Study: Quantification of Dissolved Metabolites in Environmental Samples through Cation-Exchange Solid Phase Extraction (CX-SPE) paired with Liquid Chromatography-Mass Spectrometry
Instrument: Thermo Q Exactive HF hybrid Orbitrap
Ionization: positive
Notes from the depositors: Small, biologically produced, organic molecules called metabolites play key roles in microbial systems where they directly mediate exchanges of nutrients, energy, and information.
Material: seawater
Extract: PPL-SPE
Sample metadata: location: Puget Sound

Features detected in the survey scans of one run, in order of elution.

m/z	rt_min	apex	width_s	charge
125.082	10.92	1.7e5	5	-
129.139	10.92	1.6e4	38	-
97.065	10.94	2.0e4	119	-
245.150	10.96	1.6e4	17	-
89.108	10.99	1.8e4	11	-
211.058	11.00	6.9e4	18	-
135.055	11.00	1.6e4	85	-
105.045	11.02	8.3e4	4	-
106.053	11.02	5.2e4	26	-
140.034	11.02	3.1e4	110	-
179.065	11.04	3.2e4	83	-
217.089	11.05	1.7e4	31	-
245.113	11.12	4.1e4	14	-
181.108	11.12	1.8e4	11	-
335.978	11.12	1.7e4	30	-
233.063	11.13	3.5e4	14	-
180.159	11.15	1.8e4	48	-
207.018	11.16	5.7e4	196	-
193.002	11.16	5.2e4	202	-
133.063	11.16	2.2e4	6	-
105.045	11.18	8.0e4	9	-
156.991	11.21	3.8e4	187	-
141.983	11.21	2.5e4	184	-
407.050	11.21	1.7e4	66	-
209.154	11.21	1.7e4	241	-
194.997	11.23	2.3e4	130	-
139.988	11.24	6.1e4	196	-
106.053	11.24	4.9e4	9	-
219.047	11.24	2.0e4	44	-
133.063	11.24	1.8e4	4	-
203.053	11.26	2.5e4	51	-
397.973	11.26	1.9e4	101	-
318.300	11.28	1.7e4	15	-
136.076	11.28	1.7e4	41	-
336.862	11.31	1.8e4	31	-
354.059	11.33	1.8e5	23	1
431.033	11.33	5.9e4	23	-
474.997	11.33	3.2e4	22	-
608.107	11.33	1.9e4	18	-
238.069	11.33	1.8e4	12	-
105.045	11.34	8.3e4	7	-
139.098	11.34	2.8e4	42	-
152.118	11.34	2.3e4	65	-
201.037	11.34	2.3e4	18	-
133.063	11.34	2.2e4	9	-
198.076	11.34	2.1e4	20	-
102.075	11.34	1.8e4	41	-
132.077	11.34	1.7e4	21	-
170.129	11.34	1.6e4	16	-
453.015	11.36	4.8e4	21	-
196.082	11.36	2.1e4	18	-
412.993	11.36	1.8e4	19	-
352.058	11.37	5.3e4	22	-
419.001	11.37	3.6e4	17	-
564.143	11.37	2.6e4	23	-
106.053	11.39	4.5e4	7	-
291.069	11.39	2.2e4	78	-
176.139	11.41	1.6e4	100	-
165.991	11.42	1.6e4	160	-
397.019	11.44	1.2e5	22	-
210.998	11.44	2.5e4	12	-
152.071	11.44	1.6e4	92	-
148.112	11.44	1.6e4	46	-
225.087	11.47	2.7e4	36	-
164.971	11.49	1.9e4	181	-
180.102	11.49	1.7e4	305	-
141.047	11.50	7.0e4	36	-
115.050	11.52	2.0e4	99	-
229.072	11.52	1.7e4	38	-
105.045	11.54	9.4e4	12	-
158.986	11.54	1.6e4	187	-
309.108	11.55	1.6e4	22	-
178.986	11.57	3.9e4	187	-
114.103	11.60	5.2e4	4	-
120.056	11.60	3.6e4	20	-
153.113	11.60	2.8e4	8	-
169.108	11.60	2.6e4	7	-
99.067	11.60	2.3e4	12	-
144.113	11.60	2.1e4	6	-
139.098	11.60	2.1e4	60	-
172.097	11.60	2.0e4	20	-
106.065	11.60	2.0e4	8	-
170.129	11.60	1.9e4	17	-
170.092	11.60	1.8e4	8	-
134.118	11.60	1.7e4	59	-
181.108	11.60	1.7e4	8	-
112.062	11.62	9.5e4	14	-
96.056	11.62	6.8e4	18	-
85.051	11.62	2.4e4	17	-
214.984	11.62	2.4e4	179	-
108.045	11.62	2.1e4	25	-
229.199	11.62	1.6e4	21	-
120.081	11.62	1.6e4	27	-
209.043	11.64	7.0e4	25	-
189.123	11.64	2.8e4	15	-
97.051	11.64	2.4e4	20	-
144.081	11.64	1.6e4	28	-
146.092	11.65	8.1e4	13	-
106.053	11.65	4.9e4	28	-
126.077	11.65	3.1e4	244	-
209.013	11.65	2.2e4	189	-
133.063	11.67	2.7e4	87	-
70.041	11.67	2.1e4	18	-
335.978	11.67	2.1e4	64	-
84.081	11.67	1.8e4	38	-
135.067	11.67	1.8e4	25	-
153.102	11.67	1.7e4	54	-
200.968	11.67	1.6e4	136	-
88.076	11.68	1.7e5	13	-
148.060	11.68	3.3e4	58	-
180.982	11.68	1.7e4	76	-
98.097	11.70	1.7e4	35	-
369.101	11.70	1.6e4	8	-
316.188	11.72	2.5e4	150	-
191.029	11.72	2.1e4	14	-
105.045	11.73	8.9e4	17	-
213.011	11.73	2.2e4	17	-
142.123	11.73	1.9e4	191	-
158.096	11.75	1.6e4	35	-
291.069	11.77	1.8e4	21	-
216.096	11.78	2.0e4	12	-
88.076	11.80	1.6e5	14	-
197.042	11.80	4.7e4	16	-
98.985	11.80	1.6e4	158	-
365.106	11.81	7.9e4	87	-
372.190	11.83	1.9e4	11	-
377.145	11.85	6.3e4	11	-
105.045	11.90	8.2e4	4	-
360.150	11.90	3.5e4	70	-
131.162	11.90	2.0e4	146	-
106.053	11.94	4.3e4	6	-
356.881	11.94	3.0e4	66	-
336.862	11.94	2.2e4	65	-
143.154	11.94	1.7e4	42	-
382.877	11.96	2.2e4	57	-
105.045	11.98	8.3e4	6	-
245.078	11.98	5.2e4	206	-
229.118	11.98	1.7e4	8	-
338.870	11.99	2.1e4	66	-
125.082	12.01	1.6e5	67	-
137.071	12.03	1.6e4	88	-
130.098	12.07	1.7e4	14	-
278.903	12.09	9.9e4	70	-
105.045	12.11	7.9e4	10	-
240.918	12.11	2.8e4	70	-
88.076	12.12	1.5e5	21	-
284.135	12.12	1.6e4	12	-
176.103	12.16	2.1e4	112	-
276.895	12.16	1.8e4	63	-
261.121	12.16	1.7e4	36	-
218.936	12.17	7.1e4	69	-
140.959	12.17	5.6e4	106	-
106.053	12.17	4.7e4	235	-
587.750	12.17	2.3e4	79	-
300.885	12.19	5.4e4	74	-
400.887	12.20	5.1e4	71	-
378.862	12.20	2.0e4	64	-
105.045	12.22	8.2e4	5	-
279.903	12.22	1.9e4	58	-
198.995	12.27	5.4e4	13	-
105.045	12.29	8.1e4	11	-
294.952	12.29	6.7e4	260	-
177.013	12.29	3.1e4	14	-
238.988	12.29	2.4e4	17	-
230.916	12.30	3.0e4	136	-
186.912	12.30	1.6e4	44	-
322.867	12.38	1.9e4	49	-
202.934	12.40	1.7e4	59	-
226.904	12.43	1.8e4	49	-
88.076	12.45	1.5e5	120	-
274.910	12.45	5.2e4	64	-
296.052	12.45	2.6e4	71	-
292.876	12.47	2.1e4	61	-
105.045	12.50	7.7e4	5	-
362.023	12.52	2.4e4	140	-
340.882	12.53	1.9e4	40	-
587.249	12.55	3.1e4	38	-
105.045	12.60	7.5e4	6	-
117.102	12.61	1.6e4	59	-
164.107	12.63	4.2e4	21	-
371.187	12.65	1.6e5	11	-
399.127	12.65	1.5e5	12	-
461.128	12.65	5.8e4	11	-
92.071	12.65	2.7e4	233	-
252.048	12.65	1.9e4	50	-
588.232	12.66	8.9e4	11	-
483.110	12.66	5.9e4	11	-
89.042	12.66	2.9e4	10	-
437.101	12.66	2.3e4	15	-
731.302	12.66	2.1e4	5	-
374.195	12.68	2.9e4	10	-
393.119	12.70	8.4e4	11	-
435.104	12.70	6.3e4	12	-
337.153	12.70	6.0e4	12	-
521.180	12.70	3.7e4	7	-
400.093	12.70	2.0e4	11	-
522.202	12.70	1.8e4	50	-
398.125	12.71	2.3e4	14	-
333.038	12.71	2.1e4	8	-
311.056	12.71	2.1e4	7	-
